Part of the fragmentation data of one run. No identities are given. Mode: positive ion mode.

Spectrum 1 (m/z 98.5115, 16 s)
(87.0041, 1000) (90.9508, 64) (96.0089, 547)

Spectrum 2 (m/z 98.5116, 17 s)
(78.0014, 195) (82.9971, 114) (87.0022, 1000)
(88.0044, 124) (88.0324, 105) (96.0079, 986)

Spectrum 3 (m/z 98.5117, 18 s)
(78.0017, 231) (86.0061, 115) (87.0053, 1000)
(90.9516, 367) (96.0080, 837)

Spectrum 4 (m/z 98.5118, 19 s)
(77.9991, 185) (86.0062, 105) (87.0050, 1000)
(89.9413, 76) (96.0079, 645)

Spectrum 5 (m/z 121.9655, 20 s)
(79.9540, 55) (95.9365, 40) (97.9877, 30)
(103.1128, 74) (110.9425, 36) (113.9657, 106)
(121.9660, 1000)

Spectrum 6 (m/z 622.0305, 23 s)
(185.9475, 30) (203.9864, 31) (204.9670, 35)
(225.9529, 29) (245.9371, 83) (246.9145, 36)
(247.9359, 34) (248.9194, 45) (250.9123, 36)
(267.9420, 71) (269.9385, 29) (285.9544, 35)
(287.9536, 72) (288.9897, 34) (329.9647, 33)
(393.9666, 37) (415.9842, 50) (476.0799, 39)
(477.9919, 103) (540.0058, 150) (555.1089, 35)
(622.0286, 1000)

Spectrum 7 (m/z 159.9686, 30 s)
(88.9298, 254) (88.9675, 80) (90.9520, 149)
(106.9441, 129) (107.0060, 109) (108.9546, 229)
(112.9570, 109) (113.9651, 99) (118.9327, 85)
(124.9521, 95) (125.9588, 189) (128.9473, 95)
(130.9648, 139) (133.9565, 149) (136.9499, 204)
(141.9576, 413) (143.9572, 149) (147.9794, 99)
(148.9694, 129) (150.9583, 90) (159.9693, 1000)

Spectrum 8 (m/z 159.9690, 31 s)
(89.9398, 154) (97.9696, 168) (99.9490, 60)
(100.9410, 54) (113.9608, 208) (113.9839, 74)
(117.9617, 64) (119.9427, 67) (124.9509, 67)
(128.9471, 94) (130.9803, 57) (131.9734, 97)
(136.9524, 104) (141.9392, 70) (141.9578, 208)
(145.9653, 107) (146.9400, 81) (146.9603, 114)
(150.9592, 107) (153.9533, 67) (154.9643, 67)
(159.9672, 1000)

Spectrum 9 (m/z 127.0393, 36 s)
(84.9593, 671) (85.9618, 111) (90.9469, 102)
(102.9702, 88) (109.0279, 435) (117.0039, 116)
(127.0403, 1000)

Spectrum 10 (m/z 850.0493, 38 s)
(162.8259, 61) (181.0794, 94) (236.9635, 78)
(245.9374, 176) (254.9775, 82) (299.9264, 107)
(302.1576, 78) (319.9380, 139) (412.9188, 82)
(420.2159, 156) (564.9703, 86) (656.9739, 70)
(658.6392, 102) (675.9807, 66) (696.9942, 86)
(807.8741, 70) (807.9987, 1000) (808.0824, 70)
(809.0346, 90) (809.9968, 86) (833.5043, 66)
(850.0500, 180)

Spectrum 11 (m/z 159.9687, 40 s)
(74.9555, 95) (90.9460, 122) (97.9666, 117)
(103.9431, 90) (104.9536, 144) (107.9517, 99)
(108.9575, 104) (113.9625, 131) (115.9450, 99)
(117.9598, 104) (118.9452, 90) (127.0398, 117)
(130.9731, 216) (131.9682, 113) (131.9820, 140)
(136.9530, 95) (141.9601, 577) (146.9570, 203)
(148.9734, 225) (153.9569, 99) (155.9773, 117)
(159.9678, 1000)

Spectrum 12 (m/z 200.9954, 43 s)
(83.0925, 170) (85.0275, 138) (90.9466, 183)
(117.9340, 138) (118.9376, 138) (119.9811, 124)
(126.9786, 101) (128.9521, 381) (141.9523, 147)
(149.9855, 119) (154.0790, 170) (155.9819, 128)
(158.9595, 239) (159.9647, 491) (176.9630, 115)
(177.9774, 1000) (182.9572, 110) (183.1387, 174)
(183.1572, 110) (183.9847, 119) (185.1525, 110)
(185.9859, 316)

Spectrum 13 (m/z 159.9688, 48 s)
(96.9722, 92) (97.9680, 106) (100.9424, 85)
(107.9515, 152) (111.9481, 89) (112.9490, 188)
(113.9567, 103) (113.9703, 103) (118.9411, 245)
(128.9507, 305) (130.9647, 89) (131.9754, 117)
(135.9420, 121) (136.9461, 121) (137.0610, 92)
(141.9551, 319) (146.9602, 252) (148.9788, 92)
(149.9858, 163) (150.9599, 103) (153.9622, 92)
(159.9691, 1000)

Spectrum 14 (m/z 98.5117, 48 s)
(77.9981, 95) (87.0025, 1000) (96.0093, 839)
(97.0113, 161)

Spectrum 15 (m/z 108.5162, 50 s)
(77.9980, 130) (87.0029, 1000) (96.0103, 500)
(96.9989, 141) (98.0160, 245) (98.9482, 136)
(106.0270, 147)

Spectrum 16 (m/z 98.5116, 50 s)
(80.9391, 79) (83.0018, 94) (86.0074, 210)
(87.0033, 1000) (90.9477, 94) (96.0075, 671)

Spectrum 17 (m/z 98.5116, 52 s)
(82.9963, 107) (87.0033, 1000) (88.9541, 85)
(90.9446, 132) (95.0116, 93) (96.0095, 359)

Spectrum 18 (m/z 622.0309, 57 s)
(123.9943, 43) (158.9486, 32) (212.9122, 38)
(231.9118, 37) (241.9524, 30) (245.9342, 87)
(247.9333, 37) (248.9157, 32) (267.9403, 112)
(287.9443, 50) (311.9461, 56) (331.9546, 56)
(333.9871, 44) (413.9836, 45) (455.9952, 31)
(476.9922, 30) (477.9898, 44) (538.9512, 30)
(539.9998, 71) (541.0005, 54) (558.0276, 49)
(622.0331, 1000)

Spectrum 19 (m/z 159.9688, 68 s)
(87.1093, 77) (90.9458, 342) (97.9666, 104)
(100.9411, 104) (113.9626, 198) (118.9431, 158)
(125.9459, 99) (127.0330, 104) (131.9754, 176)
(132.0112, 153) (135.9683, 68) (136.9517, 203)
(141.9603, 333) (147.9609, 131) (149.9803, 221)
(159.9661, 1000)

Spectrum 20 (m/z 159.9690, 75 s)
(89.9386, 99) (90.9468, 128) (91.9487, 83)
(98.9836, 95) (100.9682, 54) (114.9484, 58)
(115.9790, 91) (117.9363, 95) (118.9560, 99)
(125.9354, 78) (125.9568, 116) (128.9502, 256)
(135.9424, 83) (136.9485, 70) (140.0218, 99)
(141.9567, 822) (146.9597, 136) (153.9591, 112)
(159.9697, 1000)

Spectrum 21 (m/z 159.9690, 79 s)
(90.9497, 74) (90.9650, 74) (97.9692, 81)
(97.9782, 81) (106.9681, 71) (107.9513, 125)
(108.9576, 182) (113.9618, 490) (124.9545, 84)
(127.0366, 88) (128.9486, 95) (131.0028, 81)
(131.9717, 571) (132.9474, 64) (136.9436, 71)
(140.9854, 64) (141.9596, 324) (144.0522, 84)
(146.9771, 98) (150.9700, 128) (153.9484, 108)
(159.9678, 1000)

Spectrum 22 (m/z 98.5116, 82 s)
(86.9800, 71) (87.0039, 1000) (96.0084, 568)
(97.0080, 71)

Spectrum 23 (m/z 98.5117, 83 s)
(77.9998, 111) (80.9402, 64) (87.0036, 889)
(87.1094, 131) (90.9473, 138) (91.9046, 118)
(94.0782, 81) (95.0110, 91) (96.0108, 1000)

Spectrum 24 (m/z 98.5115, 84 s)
(77.9992, 162) (86.0058, 71) (87.0042, 1000)
(96.0087, 810) (97.0069, 131)

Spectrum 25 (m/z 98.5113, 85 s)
(86.0047, 69) (87.0037, 985) (90.9480, 47)
(95.0108, 62) (96.0094, 1000)

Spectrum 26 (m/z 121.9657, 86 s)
(84.9597, 44) (95.0507, 69) (99.9509, 54)
(112.0061, 64) (121.9654, 1000)

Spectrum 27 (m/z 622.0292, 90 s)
(177.1083, 28) (182.9693, 28) (231.9270, 35)
(243.9471, 39) (246.9163, 84) (248.9830, 28)
(274.9322, 45) (296.8306, 30) (311.9487, 53)
(313.9374, 37) (329.9501, 38) (393.9773, 76)
(455.9875, 44) (475.9748, 35) (476.0154, 65)
(477.9913, 123) (513.3073, 37) (540.0044, 57)
(540.0428, 51) (558.0170, 32) (609.9595, 33)
(622.0287, 1000)

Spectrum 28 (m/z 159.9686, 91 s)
(74.9527, 80) (88.9316, 63) (90.9477, 150)
(96.0093, 126) (96.9394, 115) (102.9447, 84)
(103.9556, 101) (106.9428, 98) (107.9414, 63)
(113.9629, 434) (118.9422, 80) (125.9627, 150)
(128.9488, 192) (129.0718, 73) (131.9756, 224)
(135.9430, 276) (135.9713, 129) (136.9505, 161)
(141.9561, 311) (146.9769, 105) (147.9668, 196)
(159.9688, 1000)

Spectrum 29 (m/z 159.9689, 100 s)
(74.9394, 110) (88.9302, 215) (88.9521, 114)
(89.9395, 96) (90.9445, 68) (100.9330, 96)
(104.9740, 82) (108.9560, 100) (113.9620, 438)
(118.9427, 201) (124.9493, 110) (128.9529, 137)
(131.9714, 155) (136.9537, 110) (141.9547, 311)
(146.9607, 110) (147.9688, 114) (148.9785, 114)
(149.9869, 132) (150.0198, 119) (153.9558, 160)
(159.9684, 1000)

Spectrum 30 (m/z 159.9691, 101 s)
(90.9444, 86) (91.9460, 41) (95.0843, 62)
(97.9675, 59) (99.9461, 65) (108.9641, 68)
(112.9558, 171) (113.9663, 230) (114.9759, 133)
(118.9375, 50) (127.0322, 59) (127.9667, 59)
(128.9508, 236) (129.9537, 56) (130.9650, 41)
(131.9753, 147) (135.9757, 53) (137.9811, 86)
(141.9583, 552) (148.9656, 68) (150.0193, 68)
(159.9695, 1000)

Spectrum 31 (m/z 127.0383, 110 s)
(84.9578, 712) (98.9507, 86) (102.9716, 107)
(109.0263, 107) (127.0366, 1000)

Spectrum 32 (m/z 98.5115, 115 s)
(77.9647, 71) (77.9986, 86) (78.0912, 83)
(82.9946, 74) (86.0044, 101) (86.9560, 86)
(87.0050, 1000) (90.9478, 83) (95.0148, 83)
(96.0093, 683)

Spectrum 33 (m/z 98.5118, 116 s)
(86.0056, 81) (87.0039, 1000) (88.9467, 54)
(95.0120, 170) (96.0091, 685) (96.0809, 49)

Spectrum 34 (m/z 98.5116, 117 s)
(77.9992, 95) (87.0035, 1000) (95.0100, 75)
(96.0099, 714) (96.1329, 92)

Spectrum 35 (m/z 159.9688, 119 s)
(97.9678, 71) (99.9452, 113) (106.9506, 143)
(107.9486, 248) (108.9605, 143) (114.9567, 118)
(117.9450, 101) (118.9309, 84) (128.9516, 198)
(131.9751, 84) (132.9478, 88) (135.9439, 109)
(136.9554, 59) (139.0251, 84) (140.9787, 80)
(141.9571, 471) (142.9608, 88) (143.1558, 80)
(144.9830, 71) (159.9688, 1000)

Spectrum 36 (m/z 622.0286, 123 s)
(189.9547, 27) (205.9661, 28) (243.9470, 41)
(245.9363, 39) (246.9246, 44) (267.9525, 32)
(268.9845, 28) (274.9260, 42) (291.9443, 38)
(329.9590, 45) (371.9686, 33) (381.7046, 34)
(393.9693, 39) (445.8209, 29) (457.9886, 31)
(476.0003, 29) (492.8688, 31) (538.0410, 32)
(540.0112, 142) (558.0193, 36) (600.4730, 28)
(622.0317, 1000)

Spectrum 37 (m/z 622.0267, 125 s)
(121.0150, 39) (182.9674, 39) (227.9091, 49)
(257.9584, 41) (260.8092, 43) (267.9384, 55)
(287.9576, 59) (289.9412, 53) (290.9287, 43)
(291.9367, 46) (309.9474, 46) (331.9550, 49)
(393.9737, 130) (428.8063, 41) (477.9897, 80)
(478.0535, 41) (492.6739, 45) (509.3338, 43)
(539.2338, 41) (540.0029, 146) (554.3535, 41)
(622.0279, 1000)

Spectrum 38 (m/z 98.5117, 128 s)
(77.9995, 281) (86.0025, 210) (87.0036, 844)
(95.0112, 162) (96.0096, 1000) (97.0059, 192)

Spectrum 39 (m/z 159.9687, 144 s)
(90.9460, 231) (97.9676, 279) (106.9431, 223)
(106.9643, 88) (112.9550, 104) (113.9606, 203)
(115.9808, 116) (119.0351, 96) (128.9461, 167)
(131.9758, 139) (134.0067, 80) (134.9765, 68)
(135.9421, 68) (136.9408, 88) (140.9573, 88)
(141.9572, 446) (146.9630, 223) (147.9699, 112)
(150.9694, 104) (154.9628, 127) (155.9740, 147)
(159.9664, 1000)

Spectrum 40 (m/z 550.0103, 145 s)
(115.9580, 215) (160.8683, 83) (177.9772, 112)
(243.9807, 145) (245.0485, 116) (312.2811, 87)
(347.1583, 136) (395.4880, 87) (395.8829, 190)
(404.7528, 91) (432.7567, 91) (439.7891, 107)
(462.9634, 87) (498.3697, 83) (504.2698, 78)
(505.0692, 78) (512.8849, 124) (518.1862, 95)
(526.4908, 120) (526.9926, 1000) (529.0084, 103)
(531.4899, 87)

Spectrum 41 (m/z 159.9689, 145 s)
(81.0723, 58) (89.9613, 70) (97.9672, 81)
(100.9511, 55) (108.9604, 58) (112.9571, 84)
(115.9746, 64) (118.9431, 70) (125.9646, 99)
(126.0084, 58) (128.9505, 215) (131.9736, 64)
(132.9953, 73) (135.9475, 78) (136.0255, 96)
(141.9596, 369) (142.9599, 84) (146.9581, 137)
(148.0240, 96) (148.9756, 67) (150.9512, 78)
(159.9697, 1000)

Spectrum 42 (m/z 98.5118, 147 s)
(77.9976, 185) (86.0056, 57) (87.0032, 1000)
(96.0096, 928)

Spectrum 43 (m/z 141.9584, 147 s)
(89.9437, 252) (90.9481, 676) (97.9593, 94)
(98.0593, 173) (102.8727, 237) (107.9542, 216)
(108.9555, 173) (112.0900, 115) (112.9519, 122)
(113.9626, 798) (114.9350, 209) (115.9746, 173)
(116.9402, 194) (118.9406, 496) (121.9633, 259)
(130.9657, 281) (131.9764, 568) (132.9575, 266)
(141.9584, 1000)

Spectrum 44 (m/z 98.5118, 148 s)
(77.9986, 109) (86.0055, 142) (87.0040, 1000)
(90.0029, 42) (96.0084, 808) (97.0094, 42)

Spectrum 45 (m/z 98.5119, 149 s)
(78.0008, 138) (82.9969, 52) (87.0046, 989)
(88.0030, 41) (94.9619, 45) (95.0105, 78)
(96.0094, 1000) (97.0092, 134)

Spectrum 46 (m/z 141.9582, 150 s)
(74.9515, 155) (87.0036, 155) (87.9434, 119)
(90.9476, 658) (92.9520, 119) (97.9641, 114)
(102.9533, 124) (107.9519, 104) (108.9580, 135)
(109.9554, 124) (112.9562, 145) (113.9631, 1000)
(115.9623, 83) (118.9430, 135) (124.0469, 140)
(124.9587, 249) (127.0459, 135) (127.9716, 57)
(129.9526, 119) (130.9630, 622) (131.9774, 679)
(141.9576, 922)

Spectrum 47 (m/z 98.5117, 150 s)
(78.0024, 126) (85.0237, 55) (86.0063, 42)
(87.0041, 1000) (88.0032, 42) (90.9479, 42)
(95.0094, 99) (96.0094, 461) (97.0103, 125)

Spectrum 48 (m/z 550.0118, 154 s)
(110.9544, 121) (115.9592, 205) (135.9700, 125)
(156.9886, 99) (321.9193, 81) (330.9623, 146)
(356.9266, 77) (391.9453, 77) (401.8264, 88)
(411.4128, 110) (414.6547, 110) (444.3812, 95)
(474.4509, 88) (487.9773, 84) (518.2394, 84)
(526.9975, 1000) (527.3585, 154) (527.4692, 81)
(527.4939, 84) (528.4787, 84) (538.4944, 154)
(548.2886, 84)

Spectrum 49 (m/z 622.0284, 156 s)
(168.0003, 37) (195.1196, 44) (208.9918, 38)
(210.9049, 46) (212.9079, 41) (243.9451, 48)
(245.9358, 38) (265.9485, 57) (267.9341, 58)
(288.9397, 46) (289.9450, 42) (294.8854, 32)
(389.8528, 33) (393.9753, 87) (397.3494, 42)
(441.7722, 36) (475.9651, 40) (477.9969, 69)
(540.0053, 159) (541.0043, 36) (608.7727, 33)
(622.0270, 1000)

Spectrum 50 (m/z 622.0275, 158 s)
(123.9895, 46) (151.9815, 38) (205.0369, 39)
(212.9157, 50) (245.9354, 64) (246.9211, 35)
(254.9326, 39) (266.9240, 35) (289.9834, 36)
(294.7873, 36) (309.9446, 67) (311.9468, 47)
(393.9494, 72) (395.9613, 40) (411.9790, 38)
(475.9904, 67) (478.0312, 71) (539.9817, 76)
(540.0103, 106) (541.0173, 62) (558.0308, 58)
(622.0270, 1000)

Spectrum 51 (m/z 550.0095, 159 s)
(115.9602, 313) (117.9356, 101) (133.9741, 110)
(165.9419, 123) (213.8957, 119) (245.9344, 110)
(248.9905, 97) (263.0497, 123) (297.7970, 119)
(347.7141, 123) (378.2354, 141) (385.9580, 110)
(414.8021, 97) (419.8159, 97) (454.9557, 97)
(455.8544, 106) (460.9857, 141) (519.4801, 106)
(521.7745, 141) (527.0007, 1000) (537.5164, 101)
(538.4960, 189)

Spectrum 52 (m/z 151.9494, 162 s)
(93.0328, 76) (100.9438, 76) (106.0710, 126)
(106.9656, 130) (107.9593, 1000) (108.9553, 118)
(109.0256, 67) (113.9550, 63) (125.9691, 63)
(125.9846, 97) (129.9739, 46) (135.1034, 71)
(140.0404, 97) (140.9806, 109) (141.0160, 105)

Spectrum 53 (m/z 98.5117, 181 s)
(77.9968, 53) (87.0036, 1000) (91.9171, 51)
(95.0110, 42) (96.0085, 754)

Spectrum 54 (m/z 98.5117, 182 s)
(77.9973, 168) (87.0022, 581) (88.0091, 66)
(90.9444, 56) (96.0092, 1000) (97.0101, 71)

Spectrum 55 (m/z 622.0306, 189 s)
(125.9918, 47) (170.9706, 55) (243.9460, 39)
(245.9344, 41) (247.9316, 78) (287.9439, 59)
(308.9551, 41) (351.9568, 65) (353.9530, 41)
(362.9397, 46) (393.9752, 54) (410.9846, 52)
(413.9778, 51) (440.7781, 42) (443.4298, 62)
(455.9385, 42) (476.0016, 54) (477.9834, 101)
(496.6630, 49) (536.3774, 60) (540.0140, 160)
(622.0322, 1000)

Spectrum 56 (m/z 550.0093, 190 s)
(115.9518, 210) (133.9662, 148) (151.9778, 99)
(158.9922, 107) (175.9875, 115) (180.9925, 107)
(208.8987, 107) (250.9091, 161) (321.2104, 99)
(368.9355, 103) (399.3615, 107) (467.1624, 177)
(467.4096, 177) (471.9910, 123) (491.8660, 119)
(503.8271, 119) (525.9352, 132) (526.9915, 1000)
(527.4924, 173) (528.9988, 107) (538.5134, 239)
(539.4977, 111)

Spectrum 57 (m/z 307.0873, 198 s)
(118.0920, 60) (121.0021, 54) (123.0764, 87)
(124.0867, 164) (125.0759, 107) (164.9691, 77)
(174.0358, 60) (175.0965, 67) (184.0060, 255)
(204.9733, 54) (238.8898, 91) (241.9720, 87)
(248.0544, 57) (254.8782, 81) (261.9964, 57)
(266.8602, 84) (267.1344, 64) (282.8420, 81)
(282.8901, 70) (305.0841, 128) (305.2090, 77)
(307.0859, 1000)

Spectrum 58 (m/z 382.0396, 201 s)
(172.9993, 112) (189.8650, 90) (213.1132, 399)
(214.1144, 392) (215.9942, 90) (232.9470, 94)
(237.0730, 94) (237.8634, 83) (244.8706, 83)
(279.0533, 166) (295.0588, 601) (297.0570, 615)
(297.8321, 97) (329.1736, 86) (335.1689, 90)
(339.8155, 166) (343.1018, 97) (346.0408, 97)
(359.0251, 1000) (360.0249, 119) (361.0209, 856)
(379.7694, 101)

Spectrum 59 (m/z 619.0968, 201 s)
(133.0675, 201) (197.0931, 312) (213.1107, 688)
(214.1157, 354) (215.1212, 299) (247.9305, 312)
(269.9396, 306) (277.0513, 410) (290.9232, 257)
(291.9290, 229) (295.0638, 639) (341.4004, 208)
(359.0225, 1000) (361.0237, 736) (390.7169, 250)
(393.9704, 299) (443.1628, 208) (455.9727, 354)
(462.0674, 340) (497.7956, 264) (539.9973, 354)
(565.4288, 306)

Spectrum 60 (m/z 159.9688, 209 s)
(97.9667, 118) (101.9639, 104) (108.9614, 131)
(113.9613, 235) (118.9299, 222) (125.9597, 109)
(128.9186, 122) (128.9509, 100) (129.9456, 100)
(130.9673, 91) (132.9544, 122) (135.9457, 72)
(135.9646, 95) (141.9153, 72) (141.9590, 715)
(145.1201, 145) (146.9669, 113) (147.0098, 140)
(148.0232, 122) (148.9841, 177) (149.9628, 95)
(159.9690, 1000)

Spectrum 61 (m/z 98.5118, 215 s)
(77.9978, 71) (87.0030, 1000) (96.0085, 651)

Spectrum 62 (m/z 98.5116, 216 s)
(77.9975, 242) (80.9718, 50) (82.9974, 60)
(87.0036, 1000) (88.0036, 81) (94.9933, 73)
(95.9689, 46) (96.0092, 798)

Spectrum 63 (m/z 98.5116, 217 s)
(78.0015, 68) (87.0041, 833) (88.0039, 101)
(90.9491, 82) (96.0089, 1000) (97.0074, 41)

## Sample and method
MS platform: maXis 4G
Preparation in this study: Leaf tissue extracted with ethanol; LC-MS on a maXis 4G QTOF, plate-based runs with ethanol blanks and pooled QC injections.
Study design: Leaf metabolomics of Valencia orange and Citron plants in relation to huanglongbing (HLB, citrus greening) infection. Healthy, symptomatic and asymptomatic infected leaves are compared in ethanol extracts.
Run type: pooled QC
Project: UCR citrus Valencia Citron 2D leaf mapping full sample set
